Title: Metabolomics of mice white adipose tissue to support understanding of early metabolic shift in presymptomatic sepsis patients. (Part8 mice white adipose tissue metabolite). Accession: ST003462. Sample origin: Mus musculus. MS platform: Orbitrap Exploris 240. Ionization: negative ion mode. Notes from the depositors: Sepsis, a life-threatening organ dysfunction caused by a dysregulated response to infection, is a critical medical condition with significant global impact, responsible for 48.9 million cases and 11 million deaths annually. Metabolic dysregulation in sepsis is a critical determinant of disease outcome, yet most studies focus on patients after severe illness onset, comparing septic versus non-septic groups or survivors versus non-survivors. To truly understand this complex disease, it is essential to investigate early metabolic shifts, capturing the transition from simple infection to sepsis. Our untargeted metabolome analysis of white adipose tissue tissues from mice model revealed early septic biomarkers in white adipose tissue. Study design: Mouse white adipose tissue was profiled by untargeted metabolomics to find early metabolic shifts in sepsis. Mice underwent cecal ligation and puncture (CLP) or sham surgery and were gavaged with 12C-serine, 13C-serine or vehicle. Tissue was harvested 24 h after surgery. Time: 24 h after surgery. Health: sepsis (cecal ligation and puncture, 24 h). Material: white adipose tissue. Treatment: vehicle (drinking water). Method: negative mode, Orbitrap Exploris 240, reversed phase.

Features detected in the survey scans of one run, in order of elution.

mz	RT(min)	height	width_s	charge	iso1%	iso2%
102.933	2.65	8.5e4	5	-	-	-
292.871	2.65	5.9e4	5	-	-	-
256.963	2.65	3.7e4	5	-	-	-
210.907	2.65	3.2e4	5	-	-	-
148.879	2.69	8.6e4	111	-	-	-
210.879	2.69	6.6e4	52	-	-	-
177.845	2.69	3.5e4	45	-	-	-
179.842	2.69	3.4e4	42	-	-	-
187.874	2.70	2.1e5	110	-	-	-
144.923	2.70	2.0e5	4	-	-	-
129.867	2.70	1.7e5	110	-	-	-
119.908	2.70	1.4e5	3	-	-	-
197.808	2.70	1.3e5	45	-	-	-
195.811	2.70	1.0e5	45	-	-	-
165.844	2.70	8.6e4	45	-	-	-
101.934	2.70	8.1e4	3	-	-	-
163.897	2.70	7.3e4	5	-	-	-
134.895	2.70	7.3e4	4	-	-	-
121.904	2.70	5.5e4	4	-	-	-
99.926	2.70	5.4e4	4	-	-	-
230.843	2.70	5.3e4	65	-	-	-
98.939	2.70	4.3e4	8	-	-	-
123.878	2.74	1.1e5	110	-	-	-
293.885	2.74	1.0e5	92	-	-	-
102.934	2.74	7.6e4	5	-	-	-
123.902	2.78	1.7e5	15	-	-	-
223.902	2.78	1.4e5	110	-	-	-
85.947	2.78	1.4e5	3	-	-	-
119.908	2.78	1.1e5	3	-	-	-
283.856	2.78	7.3e4	29	-	-	-
101.934	2.78	6.9e4	3	-	-	-
145.881	2.78	6.4e4	93	-	-	-
169.907	2.78	6.4e4	110	-	-	-
171.879	2.78	5.9e4	95	-	-	-
115.921	2.78	5.0e4	3	-	-	-
130.937	2.78	4.7e4	3	-	-	-
117.929	2.78	4.3e4	23	-	-	-
159.860	2.78	3.4e4	52	-	-	-
203.889	2.78	3.3e4	14	-	-	-
261.851	2.78	3.1e4	48	-	-	-
189.871	2.79	1.5e5	110	-	-	-
213.873	2.79	1.2e5	109	-	-	-
145.941	2.79	5.4e4	26	-	-	-
267.887	2.79	3.5e4	28	-	-	-
220.909	2.80	6.2e4	109	-	-	-
102.934	2.82	7.6e4	4	-	-	-
289.923	2.85	8.3e4	4	-	-	-
297.955	2.85	7.3e4	4	-	-	-
226.900	2.85	6.9e4	108	-	-	-
287.926	2.87	1.2e5	4	-	-	-
307.984	2.87	4.8e4	5	-	-	-
227.901	2.87	3.9e4	109	-	-	-
102.934	2.90	8.8e4	8	-	-	-
145.941	2.93	5.2e4	13	-	-	-
496.790	2.94	5.5e4	89	-	-	-
246.965	2.95	3.2e4	74	-	-	-
148.919	2.98	6.1e4	140	-	-	-
151.897	2.98	3.5e4	41	-	-	-
217.871	2.98	3.4e4	62	-	-	-
150.876	2.99	3.4e4	82	-	-	-
173.926	3.03	2.1e5	5	-	-	-
119.907	3.03	1.5e5	3	-	-	-
85.947	3.03	1.4e5	3	-	-	-
133.907	3.03	1.0e5	12	-	-	-
101.934	3.03	8.3e4	3	-	-	-
134.895	3.03	7.2e4	5	-	-	-
115.921	3.03	7.2e4	6	-	-	-
163.897	3.03	6.8e4	4	-	-	-
99.926	3.03	6.3e4	5	-	-	-
130.936	3.03	5.7e4	3	-	-	-
121.904	3.03	4.9e4	5	-	-	-
98.939	3.03	3.4e4	8	-	-	-
102.934	3.05	7.3e4	8	-	-	-
238.875	3.07	1.3e5	109	-	-	-
265.890	3.07	9.1e4	91	-	-	-
252.916	3.07	7.9e4	109	-	-	-
242.887	3.07	6.8e4	91	-	-	-
285.853	3.07	4.4e4	55	-	-	-
173.876	3.07	3.2e4	108	-	-	-
358.963	3.12	3.8e4	6	-	-	-
234.098	3.12	3.5e4	6	-	-	-
228.846	3.13	7.9e4	80	-	-	-
122.894	3.13	5.1e4	112	-	-	-
126.874	3.17	4.5e4	75	-	-	-
123.902	3.19	1.7e5	31	-	-	-
248.904	3.21	8.5e4	109	-	-	-
133.907	3.24	1.0e5	18	-	-	-
498.785	3.28	5.6e4	89	1	22	-
137.036	3.32	3.9e4	6	-	-	-
242.078	3.34	1.7e5	6	1	10	-
366.943	3.34	5.0e4	6	-	-	-
376.972	3.34	3.7e4	5	-	-	-
387.001	3.34	3.6e4	7	-	-	-
368.940	3.34	3.3e4	4	-	-	-
328.828	3.36	4.1e4	20	-	-	-
500.785	3.44	5.3e4	81	-	-	-
216.870	3.44	3.9e4	23	-	-	-
309.856	3.47	5.3e4	109	-	-	-
654.720	3.47	3.2e4	77	-	-	-
455.787	3.48	4.3e4	84	-	-	-
